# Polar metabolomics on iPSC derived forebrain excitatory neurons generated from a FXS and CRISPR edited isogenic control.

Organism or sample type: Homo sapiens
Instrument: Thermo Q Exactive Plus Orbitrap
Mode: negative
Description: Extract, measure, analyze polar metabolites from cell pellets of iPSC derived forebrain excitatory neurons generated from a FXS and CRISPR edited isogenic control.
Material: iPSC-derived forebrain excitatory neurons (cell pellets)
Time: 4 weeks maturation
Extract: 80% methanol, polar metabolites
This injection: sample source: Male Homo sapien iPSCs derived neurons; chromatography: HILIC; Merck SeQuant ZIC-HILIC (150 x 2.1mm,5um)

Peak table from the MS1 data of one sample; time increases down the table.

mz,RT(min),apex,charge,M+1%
343.170,2.03,5.5e4,-,-
239.105,2.05,2.6e5,-,-
169.051,2.05,2.4e5,-,-
200.057,2.05,2.3e5,-,-
221.154,2.05,2.3e5,-,-
147.030,2.05,2.2e5,-,-
142.040,2.05,2.2e5,-,-
197.154,2.05,2.2e5,-,-
211.073,2.05,2.0e5,-,-
255.100,2.05,1.9e5,-,-
313.239,2.05,1.8e5,-,-
203.057,2.05,1.8e5,-,-
122.071,2.05,1.8e5,-,-
227.105,2.05,1.7e5,-,-
104.024,2.05,1.6e5,-,-
158.054,2.05,1.6e5,-,-
172.070,2.05,1.6e5,-,-
226.073,2.05,1.5e5,-,-
170.046,2.05,1.5e5,-,-
176.057,2.05,1.5e5,-,-
201.089,2.05,1.4e5,-,-
255.197,2.05,1.4e5,-,-
179.057,2.05,1.4e5,-,-
242.105,2.05,1.3e5,-,-
257.116,2.05,1.3e5,-,-
252.101,2.05,1.3e5,-,-
241.144,2.05,1.3e5,-,-
285.207,2.05,1.3e5,-,-
253.084,2.05,1.2e5,-,-
187.073,2.05,1.1e5,-,-
183.138,2.05,1.0e5,-,-
97.003,2.05,9.8e4,-,-
207.088,2.05,9.2e4,-,-
251.166,2.05,9.2e4,-,-
97.028,2.05,8.7e4,-,-
136.014,2.05,8.1e4,-,-
263.105,2.05,7.6e4,-,-
270.112,2.05,7.6e4,-,-
254.116,2.05,7.3e4,-,-
229.072,2.05,7.2e4,-,-
238.085,2.05,7.0e4,-,-
254.105,2.05,6.9e4,-,-
241.120,2.05,6.6e4,-,-
290.116,2.05,6.4e4,-,-
231.175,2.05,6.3e4,-,-
244.120,2.05,6.3e4,-,-
265.157,2.05,2.5e5,-,-
263.142,2.05,2.3e5,-,-
230.104,2.05,2.1e5,-,-
243.100,2.05,2.0e5,-,-
229.084,2.05,1.7e5,-,-
385.166,2.05,1.7e5,-,-
243.196,2.05,7.3e4,-,-
267.197,2.05,7.1e4,-,-
250.158,2.05,7.0e4,-,-
236.105,2.05,6.1e4,-,-
327.218,2.05,5.4e4,-,-
188.057,2.07,2.5e5,-,-
155.035,2.07,2.5e5,-,-
188.093,2.07,2.0e5,-,-
117.045,2.07,1.6e5,-,-
207.139,2.07,1.5e5,-,-
251.105,2.07,1.5e5,-,-
172.051,2.07,1.4e5,-,-
223.073,2.07,1.3e5,-,-
240.089,2.07,1.2e5,-,-
232.084,2.07,1.1e5,-,-
222.078,2.07,1.1e5,-,-
249.090,2.07,1.1e5,-,-
255.124,2.07,9.9e4,-,-
241.072,2.07,9.9e4,-,-
267.100,2.07,9.8e4,-,-
230.068,2.07,9.4e4,-,-
99.044,2.07,9.3e4,-,-
264.100,2.07,8.8e4,-,-
362.173,2.07,8.5e4,-,-
142.050,2.07,7.7e4,-,-
280.095,2.07,7.2e4,-,-
281.116,2.07,7.1e4,-,-
268.095,2.07,6.9e4,-,-
239.068,2.07,6.9e4,-,-
296.126,2.07,6.5e4,-,-
242.068,2.07,6.2e4,-,-
256.121,2.07,5.6e4,-,-
554.326,2.08,2.0e5,1,55
468.214,2.08,1.5e5,-,-
401.160,2.08,1.4e5,-,-
315.254,2.08,9.6e4,-,-
244.084,2.08,8.4e4,-,-
502.296,2.10,2.3e5,1,34
270.143,2.10,1.5e5,-,-
236.142,2.10,1.3e5,-,-
267.160,2.10,1.3e5,-,-
367.065,2.10,1.0e5,-,-
113.060,2.10,9.6e4,-,-
249.126,2.10,9.2e4,-,-
163.112,2.10,9.1e4,-,-
401.088,2.10,8.9e4,-,-
280.236,2.10,7.8e4,-,-
373.187,2.10,5.8e4,-,-
500.119,2.10,1.9e5,-,-
616.472,2.10,1.8e5,1,45
251.129,2.10,1.4e5,-,-
647.466,2.10,1.2e5,-,-
524.278,2.10,1.0e5,-,-
104.143,2.12,2.6e5,-,-
211.133,2.12,2.3e5,-,-
499.110,2.12,2.2e5,-,-
420.068,2.12,2.1e5,-,-
78.955,2.12,1.9e5,-,-
78.957,2.12,1.7e5,-,-
185.111,2.12,9.4e4,-,-
97.162,2.12,8.9e4,-,-
281.140,2.12,8.5e4,-,-
71.012,2.12,7.9e4,-,-
295.155,2.12,5.4e4,-,-
249.032,2.12,5.1e4,-,-
467.812,2.12,2.0e5,-,-
484.124,2.12,8.0e4,-,-
263.033,2.12,6.5e4,-,-
644.504,2.12,6.4e4,-,-
161.060,2.14,2.6e5,-,-
552.113,2.14,2.1e5,1,28
417.157,2.14,2.0e5,1,25
223.134,2.14,1.8e5,-,-
266.140,2.14,1.5e5,-,-
969.417,2.14,1.4e5,-,-
235.134,2.14,1.1e5,-,-
219.102,2.14,1.1e5,-,-
791.593,2.14,9.6e4,-,-
227.165,2.14,8.9e4,-,-
788.546,2.14,8.8e4,-,-
257.139,2.14,8.7e4,-,-
222.113,2.14,6.8e4,-,-
236.078,2.14,6.2e4,-,-
467.795,2.15,1.9e5,-,-
225.149,2.15,1.3e5,-,-
333.280,2.15,5.9e4,-,-
285.171,2.15,5.4e4,-,-
269.176,2.15,4.9e4,-,-
155.107,2.17,1.5e5,-,-
87.041,2.17,1.4e5,-,-
267.124,2.17,9.2e4,-,-
229.144,2.17,8.4e4,-,-
101.023,2.17,7.7e4,-,-
102.055,2.17,7.6e4,-,-
679.218,2.17,7.5e4,-,-
254.148,2.17,1.9e5,-,-
490.111,2.17,1.2e5,-,-
604.327,2.17,1.1e5,-,-
226.109,2.17,7.8e4,-,-
147.030,2.19,2.0e5,-,-
199.133,2.19,2.0e5,-,-
199.073,2.19,1.7e5,-,-
143.035,2.19,1.7e5,-,-
230.104,2.19,1.6e5,-,-
227.104,2.19,1.4e5,-,-
237.113,2.19,1.1e5,-,-
252.100,2.19,1.0e5,-,-
169.123,2.19,9.5e4,-,-
108.044,2.19,9.4e4,-,-
141.066,2.19,8.6e4,-,-
189.089,2.19,7.9e4,-,-
169.086,2.19,7.7e4,-,-
181.086,2.19,7.4e4,-,-
270.026,2.19,6.9e4,-,-
227.068,2.19,6.9e4,-,-
226.084,2.19,6.8e4,-,-
482.756,2.19,6.4e4,-,-
265.121,2.19,5.8e4,-,-
457.235,2.19,4.5e4,-,-
450.264,2.19,2.4e5,1,24
582.341,2.19,1.7e5,-,-
476.278,2.19,1.1e5,-,-
269.116,2.19,8.8e4,-,-
281.116,2.19,4.7e4,-,-
294.111,2.19,4.1e4,-,-
135.067,2.21,2.5e5,-,-
174.078,2.21,2.5e5,-,-
213.149,2.21,2.2e5,-,-
132.019,2.21,2.0e5,-,-
580.327,2.21,2.0e5,-,-
568.055,2.21,1.6e5,-,-
98.035,2.21,1.5e5,-,-
108.032,2.21,1.2e5,-,-
273.135,2.21,1.1e5,-,-
115.014,2.21,1.1e5,-,-
180.077,2.21,1.1e5,-,-
95.060,2.21,9.9e4,-,-
211.097,2.21,8.7e4,-,-
106.048,2.21,8.1e4,-,-
255.066,2.21,6.8e4,-,-
245.116,2.21,5.0e4,-,-
584.357,2.22,1.4e5,-,-
365.140,2.22,1.1e5,-,-
433.235,2.22,9.2e4,-,-
454.114,2.22,7.9e4,-,-
481.247,2.22,6.3e4,-,-
257.176,2.22,4.6e4,-,-
642.488,2.22,4.1e4,-,-
164.082,2.24,2.6e5,-,-
177.091,2.24,2.1e5,-,-
227.092,2.24,1.9e5,-,-
155.070,2.24,1.7e5,-,-
223.110,2.24,1.5e5,-,-
79.029,2.24,1.5e5,-,-
135.019,2.24,1.3e5,-,-
132.039,2.24,1.3e5,-,-
221.094,2.24,1.2e5,-,-
122.071,2.24,1.1e5,-,-
117.045,2.24,1.1e5,-,-
212.057,2.24,1.0e5,-,-
144.019,2.24,1.0e5,-,-
73.016,2.24,1.0e5,-,-
209.082,2.24,1.0e5,-,-
153.030,2.24,1.0e5,-,-
287.223,2.24,9.6e4,-,-
187.081,2.24,9.0e4,-,-
106.036,2.24,8.7e4,-,-
435.252,2.24,8.4e4,-,-
842.556,2.24,8.0e4,-,-
100.998,2.24,7.6e4,-,-
122.054,2.24,7.6e4,-,-
231.100,2.24,7.2e4,-,-
166.017,2.24,5.6e4,-,-
234.100,2.24,5.2e4,-,-
84.044,2.24,4.9e4,-,-
276.100,2.24,4.9e4,-,-
252.124,2.24,4.5e4,-,-
242.068,2.24,4.3e4,-,-
482.254,2.24,1.1e5,-,-
581.328,2.24,6.0e4,-,-
583.345,2.24,4.4e4,-,-
257.079,2.24,4.3e4,-,-
437.266,2.24,4.1e4,-,-
193.086,2.26,1.6e5,-,-
409.237,2.26,1.6e5,1,23
554.309,2.26,8.5e4,1,22
213.015,2.26,7.6e4,-,-
177.055,2.26,7.3e4,-,-
796.561,2.26,5.3e4,-,-
271.132,2.26,4.5e4,-,-
297.135,2.26,4.2e4,-,-
256.095,2.26,4.2e4,-,-
227.129,2.27,9.6e4,-,-
317.160,2.27,4.5e4,-,-
165.091,2.28,1.3e5,-,-
221.118,2.28,3.6e4,-,-
375.181,2.29,4.8e4,-,-
407.220,2.29,4.7e4,-,-
228.124,2.31,4.5e4,-,-
273.098,2.31,4.0e4,-,-
351.033,2.31,3.9e4,-,-
287.150,2.31,3.8e4,-,-
205.092,2.33,9.8e4,-,-
134.894,2.33,8.7e4,-,-
141.091,2.33,8.6e4,-,-
848.602,2.33,8.2e4,-,-
127.075,2.33,7.1e4,-,-
271.119,2.33,7.0e4,-,-
343.132,2.33,6.1e4,-,-
71.012,2.33,5.9e4,-,-
791.593,2.33,4.7e4,-,-
271.155,2.33,3.9e4,-,-
251.093,2.33,3.6e4,-,-
440.098,2.34,7.3e4,-,-
465.146,2.34,5.6e4,-,-
154.086,2.36,7.7e4,-,-
106.980,2.36,7.2e4,-,-
137.071,2.36,6.9e4,-,-
220.084,2.36,6.2e4,-,-
165.018,2.36,6.1e4,-,-
131.060,2.36,5.4e4,-,-
186.067,2.36,5.0e4,-,-
259.155,2.36,4.6e4,-,-
227.048,2.36,4.6e4,-,-
243.124,2.36,7.7e4,-,-
129.091,2.38,2.7e5,-,-
94.029,2.38,1.4e5,-,-
127.050,2.38,1.4e5,-,-
201.113,2.38,9.8e4,-,-
200.129,2.38,9.2e4,-,-
151.039,2.38,8.1e4,-,-
135.970,2.38,7.5e4,-,-
259.119,2.38,7.4e4,-,-
231.100,2.38,7.0e4,-,-
115.003,2.38,6.5e4,-,-
238.073,2.38,6.5e4,-,-
178.073,2.38,5.8e4,-,-
141.030,2.38,5.3e4,-,-
120.032,2.38,4.6e4,-,-
420.179,2.38,3.9e4,-,-
229.108,2.40,1.2e5,-,-
185.037,2.40,1.2e5,-,-
185.118,2.40,1.1e5,-,-
129.018,2.40,7.1e4,-,-
149.071,2.40,5.6e4,-,-
111.044,2.40,4.7e4,-,-
415.140,2.41,2.4e5,1,23
243.088,2.41,4.8e4,-,-
245.139,2.41,4.8e4,-,-
431.135,2.41,4.3e4,-,-
163.075,2.43,2.0e5,-,-
207.012,2.43,2.0e5,-,-
213.113,2.43,6.5e4,-,-
768.554,2.43,4.5e4,-,-
447.130,2.45,1.2e5,1,28
195.066,2.45,1.2e5,-,-
181.086,2.45,1.1e5,-,-
241.108,2.45,1.0e5,-,-
229.072,2.45,6.5e4,-,-
88.039,2.45,6.3e4,-,-
163.112,2.45,6.2e4,-,-
137.940,2.45,5.9e4,-,-
183.102,2.45,5.5e4,-,-
231.088,2.45,5.2e4,-,-
228.160,2.45,4.9e4,-,-
103.998,2.45,4.4e4,-,-
264.147,2.45,4.2e4,-,-
260.115,2.45,3.5e4,-,-
301.121,2.48,1.4e5,1,16
151.075,2.48,1.3e5,-,-
187.097,2.48,1.3e5,-,-
146.024,2.48,1.1e5,-,-
106.043,2.48,9.8e4,-,-
146.046,2.48,8.8e4,-,-
174.041,2.48,8.4e4,-,-
145.086,2.48,7.9e4,-,-
215.068,2.48,7.0e4,-,-
153.066,2.48,6.9e4,-,-
92.013,2.48,6.6e4,-,-
154.061,2.48,6.3e4,-,-
197.049,2.48,6.1e4,-,-
169.086,2.48,5.9e4,-,-
216.052,2.48,5.9e4,-,-
139.061,2.48,5.6e4,-,-
153.091,2.48,5.5e4,-,-
107.049,2.48,5.5e4,-,-
151.070,2.48,5.4e4,-,-
187.133,2.48,5.2e4,-,-
273.125,2.48,5.2e4,-,-
257.103,2.48,4.6e4,-,-
289.130,2.48,4.4e4,-,-
174.086,2.48,4.3e4,-,-
431.229,2.48,3.9e4,-,-
228.100,2.48,3.7e4,-,-
218.082,2.50,2.3e5,-,-
157.086,2.50,1.5e5,-,-
199.097,2.50,1.4e5,-,-
236.093,2.50,9.9e4,-,-
134.054,2.50,8.8e4,-,-
173.117,2.50,7.8e4,-,-
176.093,2.50,6.0e4,-,-
233.103,2.50,5.5e4,-,-
277.130,2.50,5.3e4,-,-
379.071,2.50,4.5e4,-,-
337.116,2.50,4.1e4,-,-
309.102,2.50,5.9e4,1,24
589.234,2.50,4.9e4,1,27
554.218,2.50,4.6e4,-,-
101.060,2.52,2.1e5,-,-
524.208,2.52,1.4e5,1,33
116.901,2.52,1.3e5,-,-
903.465,2.52,1.0e5,2,97
242.566,2.52,9.9e4,-,-
315.181,2.52,4.7e4,-,-
252.089,2.52,4.1e4,-,-
486.140,2.53,2.3e5,1,19
542.218,2.53,4.1e4,-,-
164.071,2.55,7.5e4,-,-
294.112,2.55,5.7e4,-,-
285.111,2.55,5.3e4,-,-
104.024,2.57,2.0e5,-,-
137.046,2.57,1.4e5,-,-
118.004,2.57,1.1e5,-,-
168.041,2.57,9.0e4,-,-
153.041,2.57,8.2e4,-,-
141.029,2.57,7.5e4,-,-
118.861,2.57,6.8e4,-,-
96.044,2.57,6.3e4,-,-
107.060,2.57,5.9e4,-,-
168.077,2.57,5.8e4,-,-
162.886,2.57,5.5e4,-,-
226.891,2.60,2.2e5,-,-
151.061,2.60,2.2e5,-,-
191.057,2.60,2.2e5,-,-
107.037,2.60,1.9e5,-,-
94.040,2.60,1.9e5,-,-
167.057,2.60,1.4e5,-,-
160.070,2.60,1.3e5,-,-
135.039,2.60,1.2e5,-,-
100.998,2.60,1.2e5,-,-
79.029,2.60,1.1e5,-,-
154.061,2.60,1.1e5,-,-
257.116,2.60,1.0e5,-,-
230.068,2.60,1.0e5,-,-
92.927,2.60,9.8e4,-,-
106.036,2.60,9.7e4,-,-
126.030,2.60,9.6e4,-,-
149.082,2.60,9.3e4,-,-
